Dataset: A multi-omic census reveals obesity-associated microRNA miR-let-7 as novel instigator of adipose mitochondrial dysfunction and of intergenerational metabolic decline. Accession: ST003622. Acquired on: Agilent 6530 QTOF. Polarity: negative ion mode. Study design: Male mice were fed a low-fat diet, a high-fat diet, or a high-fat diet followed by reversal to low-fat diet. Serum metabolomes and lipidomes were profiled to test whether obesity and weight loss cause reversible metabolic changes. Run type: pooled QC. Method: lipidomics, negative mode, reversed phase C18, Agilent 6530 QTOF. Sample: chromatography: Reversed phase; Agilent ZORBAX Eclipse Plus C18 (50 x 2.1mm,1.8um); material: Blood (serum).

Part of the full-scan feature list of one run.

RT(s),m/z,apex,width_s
173,844.534,1.1e3,5
173,421.155,3.0e3,11
173,217.117,1.9e3,3
173,475.209,1.2e3,19
173,325.183,1.2e3,31
174,493.334,2.5e3,5
174,480.375,2.1e3,7
174,171.097,1.2e3,4
174,216.934,1.1e3,8
175,101.932,1.4e3,11
175,847.539,1.1e3,6
175,636.422,1.6e3,7
175,422.147,1.2e3,5
176,165.039,2.2e3,6
176,91.021,1.9e3,4
176,645.128,1.7e3,5
176,269.244,2.6e3,11
176,225.059,1.9e3,4
176,709.019,1.3e3,9
176,541.372,1.2e3,5
177,154.999,1.8e3,14
177,233.027,1.8e3,10
177,181.069,1.6e3,27
177,373.012,1.3e3,6
177,633.032,1.2e3,8
177,621.000,1.1e3,8
178,551.029,1.9e3,11
178,508.354,1.6e3,3
178,422.140,1.5e3,3
178,499.171,3.3e3,10
178,545.013,2.5e3,11
178,217.121,1.6e3,5
178,583.364,1.4e3,7
179,685.431,2.2e3,7
179,423.143,1.5e3,2
180,277.185,1.8e3,27
180,687.417,1.7e3,3
180,576.427,1.6e3,6
181,487.225,1.7e3,8
181,660.233,1.5e3,7
